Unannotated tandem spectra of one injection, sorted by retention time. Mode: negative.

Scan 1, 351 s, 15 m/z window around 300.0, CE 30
# Ion m/z | abundance [%]
118.96 | 15
146.96 | 100
174.96 | 77
220.93 | 6
297.15 | 6

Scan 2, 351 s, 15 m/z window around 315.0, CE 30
# Ion m/z | abundance [%]
57.03 | 5
118.96 | 5
146.96 | 13
150.95 | 6
174.96 | 7
178.95 | 4
180.97 | 6
183.01 | 58
184.02 | 7
196.94 | 12
208.91 | 5
220.93 | 9
222.92 | 6
236.91 | 32
252.90 | 5
264.90 | 21
280.90 | 6
294.91 | 5
308.89 | 6
311.17 | 100
312.17 | 18
313.17 | 7

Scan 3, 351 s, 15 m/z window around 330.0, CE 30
# Ion m/z | abundance [%]
57.03 | 5
59.01 | 4
87.01 | 8
91.76 | 4
132.98 | 4
183.01 | 67
184.02 | 10
208.91 | 5
210.90 | 5
220.93 | 7
236.91 | 20
252.90 | 4
264.90 | 9
280.90 | 7
294.95 | 5
302.90 | 5
325.18 | 100
326.19 | 21
327.19 | 6
329.29 | 9

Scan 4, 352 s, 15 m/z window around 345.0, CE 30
# Ion m/z | abundance [%]
57.03 | 9
87.01 | 10
96.96 | 9
118.96 | 10
129.34 | 5
132.98 | 7
146.96 | 18
174.96 | 7
180.96 | 41
181.97 | 11
182.96 | 8
183.01 | 64
184.02 | 7
194.98 | 6
210.96 | 6
220.93 | 34
224.96 | 8
236.91 | 20
238.94 | 18
248.92 | 13
252.41 | 6
266.93 | 34
278.92 | 6
282.93 | 23
292.91 | 15
294.91 | 8
296.94 | 11
310.92 | 50
311.93 | 8
312.92 | 12
324.94 | 10
338.92 | 11
339.20 | 100
339.29 | 10
340.20 | 25
341.20 | 8

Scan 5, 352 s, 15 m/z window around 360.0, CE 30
# Ion m/z | abundance [%]
57.03 | 24
59.01 | 16
83.26 | 12
87.01 | 22
97.06 | 13
118.96 | 16
125.60 | 12
132.98 | 18
146.96 | 74
160.98 | 20
174.96 | 39
180.97 | 27
194.98 | 20
196.94 | 46
220.93 | 48
221.93 | 19
222.93 | 27
233.38 | 12
234.94 | 14
236.90 | 79
238.94 | 14
248.92 | 13
264.90 | 100
266.93 | 49
267.93 | 12
273.09 | 12
276.92 | 17
280.90 | 40
282.93 | 27
296.94 | 14
308.89 | 31
310.92 | 39
312.92 | 22
324.94 | 28
326.90 | 71
357.16 | 16

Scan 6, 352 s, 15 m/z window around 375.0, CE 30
# Ion m/z | abundance [%]
57.03 | 18
87.01 | 17
90.97 | 12
97.06 | 12
99.04 | 10
102.99 | 13
113.06 | 10
118.96 | 21
130.98 | 19
146.96 | 74
156.94 | 10
174.95 | 62
194.93 | 14
196.94 | 31
210.07 | 72
211.08 | 12
220.93 | 19
222.92 | 15
236.91 | 70
240.90 | 10
255.23 | 17
260.94 | 13
264.90 | 100
266.93 | 11
280.90 | 36
294.91 | 14
308.89 | 32
313.23 | 17
314.90 | 19
324.94 | 15
326.90 | 83
334.91 | 13
340.92 | 13
341.22 | 13
357.20 | 24
373.18 | 26

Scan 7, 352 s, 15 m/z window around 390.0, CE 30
# Ion m/z | abundance [%]
57.03 | 15
87.01 | 28
96.96 | 14
97.06 | 17
99.04 | 14
102.99 | 18
108.02 | 15
118.96 | 50
130.98 | 25
132.98 | 24
146.96 | 100
160.98 | 30
172.98 | 15
174.96 | 60
204.95 | 12
220.93 | 23
232.95 | 42
234.94 | 17
236.91 | 45
260.94 | 19
264.90 | 58
282.88 | 13
282.91 | 13
308.89 | 15
310.87 | 13
314.90 | 19
326.90 | 22
342.90 | 22
350.89 | 15
355.18 | 15
371.25 | 14
382.86 | 12
385.19 | 84
386.19 | 23
387.20 | 14
387.28 | 18

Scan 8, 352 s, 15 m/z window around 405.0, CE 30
# Ion m/z | abundance [%]
57.03 | 14
59.01 | 13
74.99 | 12
76.97 | 50
87.01 | 16
94.98 | 18
95.05 | 10
97.06 | 8
102.99 | 9
118.96 | 28
130.98 | 25
132.98 | 23
136.97 | 7
146.96 | 100
150.99 | 15
152.97 | 15
158.98 | 16
160.98 | 17
173.64 | 7
174.96 | 79
220.93 | 15
236.91 | 9
248.92 | 24
276.92 | 22
278.92 | 15
282.93 | 8
288.94 | 7
310.87 | 8
312.92 | 8
371.24 | 21
372.25 | 7
387.28 | 45
388.28 | 13
389.25 | 65
390.26 | 24
405.29 | 75

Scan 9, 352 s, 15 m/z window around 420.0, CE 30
# Ion m/z | abundance [%]
57.03 | 9
76.97 | 6
87.01 | 12
91.75 | 8
108.99 | 13
118.96 | 12
130.98 | 12
132.98 | 14
146.96 | 100
158.98 | 9
160.98 | 12
165.00 | 7
174.95 | 90
196.94 | 5
220.93 | 11
236.91 | 5
248.92 | 9
264.90 | 19
266.93 | 6
276.92 | 16
280.90 | 6
288.94 | 5
304.92 | 12
308.89 | 5
326.90 | 7
356.90 | 7
366.88 | 10
371.24 | 9
387.27 | 41
388.28 | 13
389.25 | 22
390.26 | 11
394.88 | 9
403.27 | 8
419.30 | 46
420.30 | 15

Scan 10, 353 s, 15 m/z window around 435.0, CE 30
# Ion m/z | abundance [%]
54.30 | 4
57.03 | 12
59.01 | 4
61.99 | 7
68.81 | 4
76.50 | 5
83.05 | 6
87.01 | 11
91.76 | 8
96.96 | 5
97.06 | 5
114.21 | 6
118.96 | 8
146.96 | 100
174.95 | 86
175.96 | 5
196.94 | 5
236.91 | 8
248.92 | 5
264.90 | 26
266.93 | 9
280.90 | 8
294.89 | 6
304.91 | 18
310.87 | 9
322.89 | 14
326.90 | 11
350.89 | 9
354.86 | 10
372.87 | 6
381.34 | 7
382.86 | 19
400.87 | 10
408.89 | 7
410.85 | 18
426.85 | 8

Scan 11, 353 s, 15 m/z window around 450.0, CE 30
# Ion m/z | abundance [%]
52.83 | 12
57.03 | 30
59.01 | 22
62.48 | 13
73.31 | 17
76.97 | 30
83.05 | 17
83.35 | 17
87.01 | 18
94.98 | 25
102.16 | 18
118.96 | 17
146.96 | 43
174.95 | 27
219.27 | 18
230.63 | 15
233.07 | 16
264.90 | 52
310.87 | 22
314.90 | 24
338.87 | 21
354.86 | 29
372.87 | 20
382.86 | 21
389.25 | 100
407.27 | 36
410.85 | 29

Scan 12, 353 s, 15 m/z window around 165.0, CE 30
# Ion m/z | abundance [%]
68.99 | 100
90.97 | 6
94.98 | 5
102.99 | 45
103.99 | 7
104.99 | 23
118.96 | 65
130.98 | 53
131.98 | 9
132.98 | 62
136.93 | 8
146.96 | 26
152.97 | 5
154.95 | 14

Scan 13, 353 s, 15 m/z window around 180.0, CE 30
# Ion m/z | abundance [%]
118.96 | 57
146.96 | 100
154.95 | 12
168.96 | 6
174.95 | 6

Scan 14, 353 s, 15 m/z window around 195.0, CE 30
# Ion m/z | abundance [%]
76.97 | 4
150.94 | 11
154.95 | 26
155.95 | 7
156.94 | 8
168.95 | 14
168.96 | 100
169.96 | 12
176.93 | 4
178.93 | 8
180.97 | 4
182.96 | 5
182.98 | 18
186.97 | 9

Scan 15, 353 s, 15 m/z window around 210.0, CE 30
# Ion m/z | abundance [%]
118.96 | 5
134.96 | 9
144.01 | 18
152.97 | 16
159.01 | 4
162.95 | 11
168.96 | 8
180.96 | 100
181.97 | 19
182.96 | 19
182.98 | 10
197.99 | 12
204.03 | 21
207.01 | 5
208.96 | 5

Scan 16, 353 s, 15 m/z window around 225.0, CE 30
# Ion m/z | abundance [%]
118.96 | 6
132.98 | 5
146.96 | 5
148.97 | 6
150.94 | 5
152.97 | 7
162.95 | 4
166.99 | 14
168.95 | 8
178.93 | 33
180.96 | 34
181.97 | 6
182.96 | 8
194.98 | 35
195.98 | 8
196.94 | 100
196.98 | 6
196.99 | 6
197.94 | 6
198.94 | 6
223.08 | 8
224.94 | 10

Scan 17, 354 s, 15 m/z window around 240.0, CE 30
# Ion m/z | abundance [%]
57.03 | 5
87.01 | 12
89.01 | 5
102.99 | 7
108.99 | 7
118.96 | 7
130.98 | 6
132.98 | 6
146.96 | 29
150.94 | 5
154.95 | 6
168.95 | 12
174.96 | 18
176.96 | 6
178.93 | 26
182.96 | 8
190.97 | 5
192.95 | 10
194.93 | 11
196.94 | 100
197.94 | 5
204.95 | 6
209.00 | 7
210.90 | 6
210.96 | 54
212.94 | 7
216.97 | 4
218.97 | 6
238.95 | 15

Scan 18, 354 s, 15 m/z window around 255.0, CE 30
# Ion m/z | abundance [%]
63.02 | 1
80.09 | 1
102.99 | 3
104.98 | 1
117.00 | 1
118.96 | 1
130.98 | 3
132.98 | 3
146.96 | 4
170.10 | 1
174.96 | 2
176.96 | 1
181.07 | 1
192.93 | 1
194.93 | 1
196.94 | 1
204.95 | 1
206.95 | 1
210.90 | 2
220.93 | 2
222.01 | 1
232.95 | 2
237.22 | 1
253.05 | 11
253.22 | 2
254.05 | 2
255.23 | 100

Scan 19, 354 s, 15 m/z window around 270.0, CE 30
# Ion m/z | abundance [%]
96.96 | 15
102.99 | 18
104.99 | 9
117.00 | 9
118.96 | 39
119.00 | 5
121.03 | 9
127.11 | 10
130.98 | 36
131.98 | 5
132.98 | 46
134.04 | 18
146.96 | 100
158.98 | 15
160.98 | 18
174.95 | 43
180.96 | 10
192.93 | 15
204.95 | 4
206.95 | 6
210.90 | 8
220.93 | 24
224.92 | 6
232.95 | 5
234.94 | 5
248.92 | 22
252.04 | 14
265.15 | 9
267.06 | 9

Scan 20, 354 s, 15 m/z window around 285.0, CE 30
# Ion m/z | abundance [%]
102.99 | 6
118.96 | 20
130.98 | 26
132.98 | 23
146.96 | 100
158.98 | 16
160.98 | 11
174.95 | 62
220.93 | 10
248.92 | 6
276.92 | 9
283.26 | 17
284.27 | 4

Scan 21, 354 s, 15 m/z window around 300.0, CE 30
# Ion m/z | abundance [%]
118.96 | 16
146.96 | 100
174.95 | 71
220.93 | 5
297.15 | 5

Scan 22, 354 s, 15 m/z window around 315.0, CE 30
# Ion m/z | abundance [%]
57.03 | 6
87.01 | 4
96.96 | 7
99.04 | 6
118.96 | 5
146.96 | 13
150.95 | 5
174.96 | 6
180.96 | 7
183.01 | 62
184.02 | 10
192.93 | 4
196.94 | 7
197.03 | 4
208.91 | 9
220.93 | 9
222.93 | 7
236.90 | 33
254.92 | 7
264.90 | 22
280.89 | 8
282.93 | 5
288.88 | 5
294.91 | 6
310.92 | 7
311.17 | 100
312.17 | 23
313.17 | 4

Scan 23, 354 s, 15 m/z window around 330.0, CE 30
# Ion m/z | abundance [%]
57.03 | 7
87.01 | 5
146.96 | 4
180.96 | 5
183.01 | 65
184.02 | 11
196.94 | 5
208.91 | 4
220.93 | 7
236.91 | 15
264.90 | 7
280.89 | 7
325.18 | 100
326.19 | 21
327.19 | 6
329.29 | 8

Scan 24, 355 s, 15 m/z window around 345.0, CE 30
# Ion m/z | abundance [%]
57.03 | 9
59.01 | 7
79.96 | 7
87.01 | 8
96.96 | 7
132.98 | 13
146.96 | 23
174.95 | 8
180.97 | 35
182.96 | 9
183.01 | 76
184.02 | 10
192.93 | 7
194.98 | 15
208.96 | 7
220.93 | 45
221.93 | 7
222.92 | 7
236.91 | 22
238.94 | 22
248.92 | 14
264.90 | 10
266.93 | 37
278.92 | 7
282.93 | 26
292.91 | 10
296.94 | 10
310.92 | 50
311.92 | 13
312.92 | 7
324.94 | 19
338.92 | 8
339.20 | 100
339.29 | 12
340.20 | 20
341.20 | 7

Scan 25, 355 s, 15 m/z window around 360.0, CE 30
# Ion m/z | abundance [%]
57.03 | 18
59.01 | 19
87.01 | 33
94.98 | 17
96.96 | 13
97.06 | 21
118.96 | 21
128.07 | 14
130.98 | 16
132.98 | 32
146.96 | 84
160.98 | 20
164.73 | 16
174.96 | 51
180.97 | 45
194.98 | 32
196.94 | 78
206.95 | 15
220.93 | 71
222.93 | 23
236.91 | 79
238.94 | 22
248.92 | 33
264.90 | 100
266.93 | 51
268.93 | 16
280.89 | 40
282.93 | 18
292.91 | 14
296.94 | 37
308.89 | 41
310.12 | 15
310.92 | 86
311.21 | 14
312.92 | 18
326.90 | 70

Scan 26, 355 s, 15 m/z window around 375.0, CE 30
# Ion m/z | abundance [%]
57.03 | 16
59.01 | 12
87.01 | 12
102.99 | 11
118.97 | 17
130.98 | 12
132.98 | 18
146.96 | 80
160.98 | 16
174.96 | 52
196.94 | 27
204.95 | 15
210.07 | 73
216.97 | 13
220.93 | 24
232.95 | 14
236.91 | 88
238.94 | 11
254.92 | 15
255.23 | 16
264.90 | 100
266.93 | 13
280.90 | 29
294.91 | 11
308.89 | 20
310.92 | 19
313.22 | 20
314.90 | 14
324.94 | 14
326.90 | 52
334.91 | 17
340.92 | 14
341.22 | 18
357.20 | 17
369.22 | 12
373.18 | 20

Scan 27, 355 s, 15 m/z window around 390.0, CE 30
# Ion m/z | abundance [%]
57.03 | 21
87.01 | 27
96.96 | 18
97.06 | 17
99.04 | 12
102.99 | 20
118.96 | 67
120.96 | 12
130.98 | 37
132.98 | 32
146.96 | 100
160.98 | 55
174.96 | 48
194.93 | 13
204.95 | 19
210.90 | 20
220.93 | 19
222.92 | 13
232.95 | 40
234.94 | 13
236.91 | 52
255.23 | 20
260.94 | 24
264.90 | 62
280.89 | 14
314.90 | 18
322.91 | 14
325.18 | 16
326.90 | 28
340.92 | 18
341.92 | 12
350.88 | 13
355.18 | 34
385.19 | 91
386.19 | 32
387.28 | 28

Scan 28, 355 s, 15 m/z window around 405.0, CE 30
# Ion m/z | abundance [%]
57.03 | 15
59.01 | 8
76.97 | 60
87.01 | 13
94.98 | 18
97.06 | 9
102.99 | 9
118.96 | 20
130.98 | 32
131.53 | 6
132.98 | 16
146.96 | 100
148.96 | 6
150.99 | 14
152.97 | 11
158.98 | 16
160.98 | 14
174.95 | 67
220.93 | 18
236.91 | 10
248.92 | 30
250.92 | 8
259.09 | 7
273.34 | 7
276.92 | 11
306.91 | 7
310.87 | 13
322.91 | 8
354.87 | 7
371.25 | 20
387.28 | 47
388.28 | 11
389.25 | 72
390.26 | 19
391.26 | 6
405.29 | 72

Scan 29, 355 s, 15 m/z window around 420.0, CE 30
# Ion m/z | abundance [%]
57.03 | 12
82.45 | 5
87.01 | 9
94.98 | 5
108.99 | 21
118.97 | 12
130.98 | 19
132.98 | 8
134.99 | 8
146.96 | 100
149.01 | 5
158.98 | 6
160.98 | 14
174.95 | 95
175.96 | 6
192.93 | 5
220.93 | 14
248.92 | 10
264.90 | 18
276.92 | 13
280.89 | 7
304.91 | 10
306.91 | 6
322.89 | 5
326.90 | 12
338.89 | 10
356.90 | 7
366.88 | 18
371.25 | 11
387.27 | 44
388.28 | 15
389.25 | 29
390.26 | 8
394.88 | 12
419.30 | 62
420.30 | 16

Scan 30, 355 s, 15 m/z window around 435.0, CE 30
# Ion m/z | abundance [%]
57.03 | 5
59.01 | 5
61.99 | 5
62.46 | 5
62.46 | 4
66.94 | 4
67.95 | 4
71.01 | 5
87.01 | 12
112.98 | 4
118.96 | 13
132.98 | 5
133.98 | 5
146.96 | 91
174.95 | 100
196.94 | 7
220.93 | 6
236.91 | 12
264.90 | 31
269.00 | 5
280.90 | 8
294.90 | 8
296.94 | 6
304.91 | 26
310.87 | 14
311.17 | 7
350.89 | 12
354.86 | 10
364.85 | 6
366.86 | 6
372.87 | 9
374.87 | 5
382.86 | 22
408.89 | 6
410.85 | 12
415.21 | 5

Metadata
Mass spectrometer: Thermo Q Exactive Orbitrap
Preparation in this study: His6-tagged bait purified on Ni-NTA magnetic beads, size-exclusion cleanup, ligands released in 80% methanol; C18 reversed-phase LC, Q Exactive Orbitrap, positive and negative full MS 50-1000 m/z at 70,000 resolution.
Material: small molecule standard mixes
Method: negative ion mode, C18 reversed phase
Run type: standard
Sample: chromatography: Reversed phase; Thermo Hypersil GOLD aQ C18 (100 x 2.1mm,1.9um); sample source: standards (STD)
Project: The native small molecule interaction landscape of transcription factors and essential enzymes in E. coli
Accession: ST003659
